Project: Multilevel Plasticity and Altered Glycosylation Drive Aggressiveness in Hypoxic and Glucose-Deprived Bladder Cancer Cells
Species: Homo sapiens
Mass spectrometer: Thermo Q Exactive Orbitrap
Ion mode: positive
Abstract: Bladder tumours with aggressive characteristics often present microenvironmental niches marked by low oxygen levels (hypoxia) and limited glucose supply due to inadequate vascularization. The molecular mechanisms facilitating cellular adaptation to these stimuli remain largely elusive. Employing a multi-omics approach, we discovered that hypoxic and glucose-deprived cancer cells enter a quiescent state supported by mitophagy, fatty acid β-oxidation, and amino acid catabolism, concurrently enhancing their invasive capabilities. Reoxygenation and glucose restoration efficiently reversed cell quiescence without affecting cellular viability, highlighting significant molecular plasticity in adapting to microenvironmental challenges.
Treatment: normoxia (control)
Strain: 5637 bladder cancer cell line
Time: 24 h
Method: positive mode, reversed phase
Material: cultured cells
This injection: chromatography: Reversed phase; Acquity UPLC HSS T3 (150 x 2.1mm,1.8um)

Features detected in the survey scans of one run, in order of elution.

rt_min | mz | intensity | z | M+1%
6.40 | 115.9643 | 1.7e5 | - | -
6.40 | 113.9599 | 8.8e4 | - | -
6.40 | 166.9550 | 7.0e4 | - | -
6.40 | 204.0002 | 6.3e4 | - | -
6.40 | 160.9869 | 6.1e4 | - | -
6.40 | 288.9065 | 5.7e4 | - | -
6.42 | 182.9918 | 1.6e5 | - | -
6.42 | 83.0395 | 8.9e4 | - | -
6.42 | 140.4882 | 6.7e4 | - | -
6.42 | 170.1176 | 6.5e4 | - | -
6.42 | 211.1331 | 5.9e4 | - | -
6.42 | 83.0862 | 5.2e4 | - | -
6.44 | 301.1045 | 1.3e5 | - | -
6.44 | 143.0490 | 9.3e4 | - | -
6.44 | 205.1588 | 8.5e4 | - | -
6.44 | 79.0187 | 7.6e4 | - | -
6.44 | 95.0861 | 7.4e4 | - | -
6.44 | 110.0604 | 7.3e4 | - | -
6.44 | 279.1230 | 7.2e4 | - | -
6.44 | 412.7774 | 6.8e4 | - | -
6.44 | 71.9527 | 5.4e4 | - | -
6.47 | 105.4925 | 1.2e5 | - | -
6.47 | 213.1848 | 6.4e4 | - | -
6.47 | 134.0966 | 5.8e4 | - | -
6.49 | 398.3263 | 2.3e5 | 1 | 27
6.49 | 225.0293 | 1.2e5 | - | -
6.49 | 99.5128 | 1.1e5 | - | -
6.49 | 223.1692 | 9.7e4 | - | -
6.49 | 168.0102 | 6.6e4 | - | -
6.49 | 213.9830 | 6.5e4 | - | -
6.49 | 192.9765 | 5.7e4 | - | -
6.51 | 136.0164 | 1.8e5 | - | -
6.51 | 416.8493 | 6.2e4 | - | -
6.51 | 108.0448 | 6.0e4 | - | -
6.53 | 239.9665 | 2.3e5 | - | -
6.53 | 86.0607 | 6.8e4 | - | -
6.55 | 195.1380 | 9.7e4 | - | -
6.55 | 149.0598 | 5.5e4 | - | -
6.57 | 125.9911 | 7.1e4 | - | -
6.59 | 514.3163 | 2.5e5 | 1 | 35
6.59 | 468.3083 | 2.2e5 | - | -
6.59 | 329.2431 | 7.7e4 | - | -
6.61 | 94.5460 | 2.8e5 | - | -
6.61 | 263.1603 | 2.8e5 | - | -
6.61 | 286.3102 | 2.0e5 | - | -
6.61 | 136.0644 | 2.0e5 | - | -
6.61 | 254.0837 | 1.9e5 | - | -
6.61 | 384.0414 | 1.8e5 | - | -
6.61 | 235.0688 | 1.5e5 | - | -
6.61 | 255.5820 | 1.5e5 | - | -
6.61 | 368.0695 | 1.3e5 | - | -
6.61 | 418.3888 | 1.1e5 | - | -
6.61 | 206.1903 | 1.1e5 | - | -
6.61 | 293.1148 | 1.0e5 | - | -
6.61 | 446.2537 | 8.3e4 | - | -
6.61 | 315.1202 | 7.8e4 | - | -
6.61 | 130.0434 | 6.0e4 | - | -
6.61 | 141.1273 | 6.0e4 | - | -
6.61 | 154.9670 | 5.4e4 | - | -
6.61 | 89.0604 | 5.0e4 | - | -
6.64 | 346.3314 | 2.0e5 | - | -
6.64 | 136.0162 | 1.8e5 | - | -
6.64 | 425.0677 | 1.2e5 | - | -
6.64 | 210.5483 | 1.1e5 | - | -
6.64 | 111.5412 | 1.1e5 | - | -
6.64 | 306.2425 | 1.0e5 | - | -
6.64 | 148.9771 | 1.0e5 | - | -
6.64 | 154.9846 | 8.7e4 | - | -
6.64 | 113.9604 | 7.5e4 | - | -
6.64 | 164.1264 | 7.2e4 | - | -
6.64 | 253.0866 | 7.0e4 | - | -
6.64 | 320.1644 | 6.9e4 | - | -
6.66 | 400.7727 | 9.3e4 | - | -
6.66 | 117.9598 | 8.7e4 | - | -
6.66 | 263.2216 | 7.9e4 | - | -
6.66 | 280.2481 | 7.1e4 | - | -
6.66 | 136.0837 | 6.7e4 | - | -
6.68 | 193.1588 | 7.0e4 | - | -
6.68 | 113.9700 | 7.0e4 | - | -
6.70 | 113.9687 | 1.6e5 | - | -
6.70 | 100.0148 | 1.0e5 | - | -
6.70 | 123.0489 | 6.6e4 | - | -
6.70 | 177.0910 | 6.0e4 | - | -
6.72 | 103.0394 | 1.6e5 | - | -
6.72 | 243.9216 | 7.8e4 | - | -
6.72 | 174.1852 | 6.5e4 | - | -
6.72 | 183.1745 | 5.6e4 | - | -
6.72 | 125.9911 | 5.4e4 | - | -
6.74 | 141.9833 | 1.6e5 | - | -
6.74 | 448.3411 | 7.4e4 | - | -
6.74 | 129.1275 | 6.9e4 | - | -
6.74 | 127.9823 | 6.9e4 | - | -
6.74 | 123.0918 | 6.0e4 | - | -
6.76 | 104.0308 | 2.5e5 | - | -
6.76 | 198.1852 | 1.2e5 | - | -
6.76 | 192.9763 | 6.1e4 | - | -
6.76 | 204.0001 | 5.4e4 | - | -
6.78 | 137.9985 | 3.0e5 | - | -
6.78 | 340.3208 | 2.6e5 | - | -
6.78 | 328.3208 | 1.0e5 | - | -
6.78 | 401.8740 | 7.4e4 | - | -
6.78 | 253.1798 | 7.1e4 | - | -
6.78 | 170.1176 | 6.6e4 | - | -
6.78 | 211.1692 | 5.7e4 | - | -
6.81 | 356.3520 | 2.6e5 | 1 | 24
6.81 | 211.1329 | 7.7e4 | - | -
6.81 | 417.8464 | 7.3e4 | - | -
6.81 | 110.0604 | 7.0e4 | - | -
6.81 | 424.3420 | 6.8e4 | - | -
6.81 | 127.9822 | 6.7e4 | - | -
6.81 | 285.8941 | 5.4e4 | - | -
6.81 | 221.1900 | 5.4e4 | - | -
6.83 | 164.1071 | 7.5e4 | - | -
6.83 | 213.1848 | 7.3e4 | - | -
6.83 | 163.4910 | 5.7e4 | - | -
6.83 | 324.2168 | 5.7e4 | - | -
6.85 | 113.9668 | 1.8e5 | - | -
6.85 | 102.0378 | 6.7e4 | - | -
6.85 | 149.0599 | 6.4e4 | - | -
6.87 | 171.9594 | 1.1e5 | - | -
6.87 | 263.1675 | 1.0e5 | - | -
6.87 | 225.1095 | 7.8e4 | - | -
6.87 | 416.8495 | 6.3e4 | - | -
6.87 | 289.9268 | 6.0e4 | - | -
6.87 | 111.0098 | 5.9e4 | - | -
6.89 | 408.2576 | 5.5e4 | - | -
6.89 | 165.0675 | 4.6e4 | - | -
6.89 | 121.0512 | 4.5e4 | - | -
6.91 | 156.9840 | 1.2e5 | - | -
6.91 | 205.1587 | 1.0e5 | - | -
6.91 | 98.5158 | 8.8e4 | - | -
6.91 | 113.9701 | 8.2e4 | - | -
6.91 | 183.1380 | 5.3e4 | - | -
6.94 | 135.9804 | 1.8e5 | - | -
6.94 | 257.0993 | 9.1e4 | - | -
6.94 | 143.0107 | 6.8e4 | - | -
6.94 | 108.0448 | 6.3e4 | - | -
6.94 | 71.9526 | 5.7e4 | - | -
6.94 | 74.0330 | 5.6e4 | - | -
6.96 | 99.0142 | 2.3e5 | - | -
6.96 | 136.0381 | 1.2e5 | - | -
6.96 | 244.2271 | 1.1e5 | - | -
6.96 | 151.1481 | 6.7e4 | - | -
6.96 | 225.1848 | 5.8e4 | - | -
6.96 | 159.1168 | 4.6e4 | - | -
6.98 | 112.0183 | 2.0e5 | - | -
6.98 | 115.9644 | 2.0e5 | - | -
6.98 | 249.1830 | 1.3e5 | - | -
6.98 | 191.1794 | 1.0e5 | - | -
6.98 | 219.1127 | 8.4e4 | - | -
6.98 | 306.2638 | 6.5e4 | - | -
6.98 | 124.0760 | 6.4e4 | - | -
6.98 | 89.0604 | 5.4e4 | - | -
6.98 | 141.9647 | 5.3e4 | - | -
6.98 | 177.0911 | 5.3e4 | - | -
6.98 | 90.0749 | 4.6e4 | - | -
7.02 | 105.0339 | 7.5e4 | - | -
7.02 | 141.1272 | 5.2e4 | - | -
7.02 | 147.0917 | 5.2e4 | - | -
7.04 | 432.2377 | 1.6e5 | - | -
7.04 | 266.6390 | 1.3e5 | - | -
7.04 | 247.5961 | 9.3e4 | - | -
7.04 | 274.6249 | 7.6e4 | - | -
7.04 | 227.0826 | 7.4e4 | - | -
7.04 | 460.2688 | 7.1e4 | - | -
7.04 | 229.8927 | 6.6e4 | - | -
7.04 | 498.4596 | 6.3e4 | - | -
7.04 | 179.1430 | 6.1e4 | - | -
7.04 | 103.9559 | 6.1e4 | - | -
7.04 | 172.1525 | 5.4e4 | - | -
7.04 | 190.9572 | 5.2e4 | - | -
7.04 | 90.5494 | 4.8e4 | - | -
7.06 | 102.0617 | 8.5e4 | - | -
7.06 | 188.1433 | 6.5e4 | - | -
7.06 | 138.0912 | 5.7e4 | - | -
7.06 | 215.1642 | 5.3e4 | - | -
7.06 | 84.1020 | 5.3e4 | - | -
7.06 | 221.1900 | 5.3e4 | - | -
7.09 | 494.3238 | 2.6e5 | 1 | 30
7.09 | 136.0046 | 1.0e5 | - | -
7.09 | 231.1590 | 8.0e4 | - | -
7.09 | 514.4827 | 6.7e4 | - | -
7.09 | 167.0702 | 6.4e4 | - | -
7.11 | 139.0753 | 6.1e4 | - | -
7.11 | 189.1103 | 5.1e4 | - | -
7.13 | 280.9930 | 1.8e5 | - | -
7.13 | 170.0964 | 1.6e5 | - | -
7.13 | 206.1177 | 5.0e4 | - | -
7.15 | 139.9879 | 3.4e5 | - | -
7.15 | 102.0069 | 9.2e4 | - | -
7.15 | 113.9700 | 7.7e4 | - | -
7.15 | 385.9022 | 6.4e4 | - | -
7.15 | 127.9825 | 6.2e4 | - | -
7.15 | 90.5036 | 5.1e4 | - | -
7.15 | 140.9957 | 5.0e4 | - | -
7.17 | 315.1220 | 2.0e5 | - | -
7.17 | 321.1304 | 1.4e5 | - | -
7.17 | 332.1489 | 1.0e5 | - | -
7.19 | 136.0170 | 1.2e5 | - | -
7.19 | 353.0783 | 1.0e5 | - | -
